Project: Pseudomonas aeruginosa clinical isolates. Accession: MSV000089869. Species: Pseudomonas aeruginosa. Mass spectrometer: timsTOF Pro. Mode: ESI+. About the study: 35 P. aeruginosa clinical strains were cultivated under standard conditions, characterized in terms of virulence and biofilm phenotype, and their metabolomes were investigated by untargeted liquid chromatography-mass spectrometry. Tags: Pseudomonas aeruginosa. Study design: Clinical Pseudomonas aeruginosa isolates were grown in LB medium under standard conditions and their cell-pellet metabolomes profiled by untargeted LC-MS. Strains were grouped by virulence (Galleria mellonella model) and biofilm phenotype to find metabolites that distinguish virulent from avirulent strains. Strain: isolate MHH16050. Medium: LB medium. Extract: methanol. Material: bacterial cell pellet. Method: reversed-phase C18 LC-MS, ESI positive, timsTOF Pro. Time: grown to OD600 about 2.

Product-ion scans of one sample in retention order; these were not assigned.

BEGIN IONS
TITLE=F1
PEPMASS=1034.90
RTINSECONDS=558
70.73 14
120.32 5
127.28 10
155.09 25
156.09 3
214.91 2
225.87 6
228.91 100
229.91 9
244.87 2
273.92 3
283.93 3
301.99 4
340.18 7
341.19 2
357.32 2
376.49 5
399.68 2
409.82 3
425.99 4
454.32 7
532.52 98
533.54 35
534.56 6
539.65 4
542.68 3
624.34 2
642.75 7
643.78 3
658.11 2
863.01 17
864.05 9
END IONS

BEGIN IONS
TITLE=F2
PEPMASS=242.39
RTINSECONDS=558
51.85 13
53.84 5
65.75 14
70.73 16
75.64 8
76.63 6
77.64 62
81.60 5
88.53 5
90.53 6
91.53 12
102.43 5
103.43 15
105.41 14
118.32 12
130.23 19
143.14 5
145.14 27
146.14 3
153.16 4
153.17 5
157.06 12
157.08 4
158.06 4
163.04 3
163.08 4
170.00 36
172.01 100
172.03 4
173.00 12
181.95 4
184.93 8
196.90 5
197.88 83
198.88 27
215.85 10
END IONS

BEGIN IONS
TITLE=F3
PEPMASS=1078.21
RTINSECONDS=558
70.73 44
120.32 8
127.28 46
128.27 3
155.09 30
156.09 2
183.02 2
228.91 100
229.91 13
301.99 9
376.49 5
399.68 2
532.52 64
533.54 19
534.56 3
854.71 2
END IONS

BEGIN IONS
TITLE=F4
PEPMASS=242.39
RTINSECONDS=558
51.85 31
53.84 13
68.73 7
70.73 21
77.64 62
89.53 20
91.53 17
103.43 25
104.42 9
105.41 17
116.32 7
118.32 25
120.29 9
120.32 9
130.23 47
131.22 7
143.14 7
145.14 70
154.06 5
154.09 5
156.06 2
157.06 13
160.04 3
170.00 42
172.01 93
172.84 3
173.01 13
173.98 4
181.95 8
196.90 5
197.88 100
198.88 31
199.89 9
215.85 10
216.86 3
END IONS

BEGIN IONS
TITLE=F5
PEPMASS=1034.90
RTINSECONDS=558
70.73 9
120.32 3
127.28 12
155.09 33
183.02 3
225.87 6
228.91 100
229.91 13
273.92 3
283.93 2
301.99 8
302.99 2
340.18 7
376.49 5
399.68 4
409.81 4
425.99 2
454.32 6
532.52 92
533.54 30
534.56 6
539.65 3
614.13 2
624.33 3
642.75 7
643.77 2
863.02 15
864.05 8
993.77 2
END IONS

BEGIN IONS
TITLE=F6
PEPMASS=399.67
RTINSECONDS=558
69.74 12
70.73 100
71.72 9
72.73 77
84.58 26
86.62 99
91.53 7
101.46 22
102.44 8
108.42 7
115.37 11
116.34 12
118.34 26
124.32 7
125.28 6
131.23 8
138.17 5
152.13 5
155.09 5
163.04 5
174.01 5
188.97 5
197.94 9
215.92 5
216.90 12
225.87 17
230.91 5
241.89 5
250.89 6
267.86 6
270.85 5
283.93 5
284.93 6
312.10 6
325.13 12
354.29 4
END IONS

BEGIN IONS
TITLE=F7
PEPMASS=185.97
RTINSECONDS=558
50.84 28
51.85 17
54.74 20
61.75 100
63.73 20
65.74 24
69.70 15
77.64 20
89.53 21
90.53 27
91.53 31
103.43 20
105.41 28
106.42 24
116.32 54
118.32 30
127.16 12
139.07 12
142.15 35
143.11 7
143.15 34
144.16 18
145.11 20
145.12 20
146.10 13
153.08 13
169.01 45
171.01 24
173.82 22
END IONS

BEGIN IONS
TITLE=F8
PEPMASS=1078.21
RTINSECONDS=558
70.73 41
120.32 9
127.28 35
128.27 4
155.09 23
228.91 100
229.91 10
301.99 7
376.49 4
532.52 53
533.54 17
534.56 3
END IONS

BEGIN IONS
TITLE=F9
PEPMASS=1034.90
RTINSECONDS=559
70.73 9
120.32 4
127.28 9
155.09 27
156.09 3
225.87 3
228.91 94
229.91 10
273.92 3
283.92 3
301.99 5
308.06 3
340.18 9
376.49 5
409.81 3
454.32 5
532.52 100
533.54 36
534.56 6
539.65 4
624.33 2
642.75 8
658.11 3
863.01 13
864.05 6
865.09 4
END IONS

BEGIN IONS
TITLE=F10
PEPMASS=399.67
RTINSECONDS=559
55.85 5
57.83 5
69.74 14
70.73 100
72.73 50
73.72 7
84.58 12
86.62 47
101.46 14
115.37 8
116.34 9
118.34 7
120.32 5
130.22 6
130.23 10
138.19 8
140.18 4
153.12 3
155.09 19
169.01 3
180.96 3
196.95 14
197.94 6
198.95 4
206.94 3
225.88 26
228.91 3
255.89 3
283.93 8
283.96 5
284.93 6
308.02 5
311.08 3
325.12 5
339.22 9
378.98 5
END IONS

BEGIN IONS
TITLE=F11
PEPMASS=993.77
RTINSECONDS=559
70.73 100
84.58 5
86.62 15
101.46 9
102.44 4
110.39 3
115.37 24
116.34 4
126.25 4
127.28 16
155.09 9
173.04 9
180.94 3
197.91 6
197.94 15
210.92 3
224.86 5
225.87 20
228.91 41
242.85 3
301.99 5
326.15 29
327.15 14
340.18 8
454.32 6
525.35 3
532.52 12
533.54 4
639.68 12
640.68 4
640.70 4
641.71 7
658.11 30
659.13 15
786.59 8
993.78 8
END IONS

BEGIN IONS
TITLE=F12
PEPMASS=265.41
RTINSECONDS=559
69.74 4
70.73 100
71.72 4
86.62 16
115.37 2
120.32 6
127.28 29
128.27 2
155.09 6
END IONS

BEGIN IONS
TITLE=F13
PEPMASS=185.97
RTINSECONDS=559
49.84 27
55.81 31
61.75 88
65.74 32
76.64 27
77.64 37
92.52 49
95.47 25
97.49 30
98.39 26
104.42 27
115.33 52
116.32 50
118.32 100
120.29 33
130.23 24
140.15 32
141.15 17
142.15 23
143.16 48
144.12 59
144.16 11
155.07 17
158.07 10
161.05 35
168.98 20
169.01 50
169.99 35
171.02 33
185.94 23
END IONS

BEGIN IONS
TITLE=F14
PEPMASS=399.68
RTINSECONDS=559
69.74 8
70.73 100
72.73 78
73.72 6
84.58 30
85.58 11
86.62 72
101.46 22
102.44 19
114.38 5
115.37 7
116.34 6
118.34 36
130.23 19
136.19 6
138.19 13
147.07 5
147.15 4
148.13 4
153.16 5
155.09 26
156.08 4
165.03 4
169.07 7
192.90 4
196.90 4
216.91 10
219.91 5
225.88 10
242.85 5
281.89 5
283.93 8
297.02 5
339.22 8
343.24 4
378.99 4
END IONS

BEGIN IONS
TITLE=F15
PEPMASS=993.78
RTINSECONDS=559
70.73 100
71.72 4
84.58 5
86.62 16
87.57 4
102.44 5
115.37 25
127.28 16
128.27 5
129.24 5
155.09 13
173.04 7
174.04 4
183.02 6
194.94 4
197.94 14
199.95 4
225.87 20
226.88 5
228.91 39
229.91 9
295.96 5
326.15 42
327.16 6
454.32 8
532.52 14
533.54 6
542.67 4
630.49 5
639.68 10
640.70 4
658.11 38
659.14 24
786.59 15
787.62 7
993.76 4
END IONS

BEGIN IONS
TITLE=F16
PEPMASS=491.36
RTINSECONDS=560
70.73 100
84.58 3
86.62 37
98.48 3
101.46 3
115.37 10
116.34 3
129.24 3
129.28 2
173.04 43
174.04 4
180.94 5
194.94 3
197.94 4
200.93 10
210.93 2
225.87 10
226.88 3
227.89 2
228.91 38
229.91 4
275.42 3
313.57 3
326.15 24
327.16 4
340.18 12
341.19 2
425.99 3
454.32 7
END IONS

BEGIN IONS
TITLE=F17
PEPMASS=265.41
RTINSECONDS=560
70.73 100
71.72 4
86.62 11
120.32 6
127.28 22
128.27 3
155.09 3
END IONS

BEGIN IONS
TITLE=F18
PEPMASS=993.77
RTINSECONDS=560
70.73 100
71.72 7
84.58 4
86.62 14
98.48 4
101.46 11
115.37 21
127.28 10
155.09 11
173.04 6
183.02 7
197.91 4
197.93 4
197.94 18
199.95 4
208.88 5
224.86 5
225.87 24
228.91 28
273.92 4
304.00 4
326.15 28
327.16 8
340.18 5
341.20 4
454.32 17
455.33 5
532.52 7
629.47 4
639.68 10
640.69 4
640.70 4
641.71 4
658.11 35
659.14 10
786.59 6
END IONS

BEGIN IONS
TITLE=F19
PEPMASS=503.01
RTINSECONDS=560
70.73 100
71.72 4
86.62 8
116.34 2
120.32 5
127.28 4
133.21 6
136.20 9
155.09 5
173.04 5
183.02 3
212.87 12
214.91 4
216.90 2
229.86 87
230.87 7
232.88 2
244.87 2
260.87 3
337.22 5
365.40 3
END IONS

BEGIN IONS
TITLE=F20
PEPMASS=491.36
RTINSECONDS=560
60.79 3
70.73 100
71.72 5
84.58 8
86.62 35
87.57 5
101.47 3
115.37 13
116.34 5
126.25 4
128.29 3
134.21 3
173.04 34
180.94 2
183.02 3
197.94 6
200.93 7
210.93 3
225.87 13
228.91 30
229.91 5
242.85 2
312.05 3
323.06 2
326.15 30
327.16 2
340.18 13
341.19 3
425.99 2
454.32 9
END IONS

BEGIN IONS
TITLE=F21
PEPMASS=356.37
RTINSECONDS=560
69.74 13
70.73 8
72.73 3
84.62 3
86.62 27
98.51 23
110.42 4
154.17 100
155.13 2
155.17 12
182.03 3
183.06 3
196.98 10
210.96 30
238.92 10
242.91 70
243.92 4
256.93 2
356.38 2
END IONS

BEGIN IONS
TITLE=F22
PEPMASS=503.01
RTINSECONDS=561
70.73 91
71.72 4
86.62 9
120.32 5
127.28 4
133.21 5
136.20 9
155.09 6
173.04 4
183.02 4
212.86 11
214.91 4
229.86 100
230.87 8
232.88 3
251.88 3
260.87 2
337.23 3
365.40 3
END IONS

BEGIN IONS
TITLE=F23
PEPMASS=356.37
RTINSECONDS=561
55.84 11
56.83 10
57.84 2
69.74 16
70.73 15
72.72 7
84.58 3
84.62 3
86.62 29
95.53 2
98.51 25
105.39 2
110.42 10
113.41 3
116.34 4
120.30 3
154.17 93
155.17 13
156.03 3
156.08 2
166.03 3
196.95 3
196.98 14
197.95 3
210.96 52
211.96 5
238.92 9
242.91 100
243.91 8
256.93 4
338.66 3
356.37 6
END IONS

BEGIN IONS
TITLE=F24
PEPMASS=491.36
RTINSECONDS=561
60.79 4
70.73 100
71.72 7
72.73 4
84.58 9
86.62 38
87.57 4
87.61 2
101.46 6
115.37 19
116.34 11
120.32 5
128.29 4
134.21 6
156.08 3
173.04 37
180.94 5
197.94 6
199.95 2
200.93 9
212.91 3
225.87 11
226.88 4
228.91 26
229.91 7
326.15 26
327.16 4
340.18 20
341.19 3
357.31 3
425.99 4
454.32 8
455.33 3
END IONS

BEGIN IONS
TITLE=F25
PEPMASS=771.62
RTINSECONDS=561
70.73 100
71.72 5
86.62 18
115.37 7
120.32 16
127.28 37
136.20 10
147.13 9
155.09 57
169.07 9
173.04 8
183.02 27
197.94 10
210.93 10
214.91 35
215.91 8
216.90 8
225.88 11
228.91 84
229.86 18
229.91 5
239.91 6
243.87 38
301.99 6
316.08 6
337.23 13
365.40 6
532.52 61
533.54 11
557.98 30
559.01 6
658.11 7
668.86 43
669.37 28
669.89 8
771.62 42
END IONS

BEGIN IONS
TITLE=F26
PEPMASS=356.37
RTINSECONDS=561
67.74 3
69.74 13
70.73 8
72.73 11
84.62 2
86.62 23
95.53 3
98.51 15
100.51 3
110.42 3
116.34 3
132.25 2
154.17 100
155.17 8
183.06 3
196.99 6
210.96 28
211.96 6
238.92 11
239.92 3
242.91 82
243.92 11
356.37 4
END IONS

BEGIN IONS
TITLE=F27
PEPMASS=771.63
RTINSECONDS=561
70.73 100
86.62 36
101.46 12
115.37 10
120.32 19
126.25 7
127.28 46
136.20 12
147.13 12
155.09 55
167.06 7
173.04 10
183.02 19
210.93 12
214.91 28
215.91 9
216.90 8
225.87 16
228.91 68
229.86 12
239.91 8
243.87 19
247.87 9
260.87 7
301.99 10
340.18 12
532.52 49
533.54 18
557.98 55
559.00 9
658.11 8
661.68 12
668.86 58
669.37 38
669.88 11
771.63 70
END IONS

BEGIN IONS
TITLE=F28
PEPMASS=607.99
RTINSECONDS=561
70.73 100
71.72 7
72.72 4
86.62 22
87.61 4
95.50 15
107.40 5
110.39 99
111.38 6
116.34 21
120.32 6
136.18 12
136.21 27
138.18 18
162.06 4
164.00 10
164.04 13
166.01 45
183.02 21
210.93 41
211.93 9
228.91 7
243.87 7
244.87 4
248.91 6
250.89 12
260.88 7
276.94 14
278.92 26
326.15 19
327.16 7
376.47 8
488.80 5
490.85 8
589.61 8
607.99 6
END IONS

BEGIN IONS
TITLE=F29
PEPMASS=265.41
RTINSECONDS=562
69.74 3
70.73 100
71.72 2
77.64 3
86.62 16
109.40 2
120.32 10
127.28 19
138.19 3
END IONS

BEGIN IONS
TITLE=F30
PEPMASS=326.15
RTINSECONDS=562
70.73 100
71.72 17
80.62 15
86.62 10
87.51 14
104.42 16
106.40 18
110.40 12
116.34 85
120.29 11
120.32 15
121.32 14
132.26 10
148.13 11
161.09 18
166.01 14
169.06 11
171.00 17
175.96 11
179.93 14
209.83 14
212.91 14
213.90 11
225.87 21
228.85 13
228.91 31
232.88 11
234.85 21
243.87 15
249.34 27
250.88 18
257.58 15
266.85 10
266.86 13
279.90 13
294.86 11
END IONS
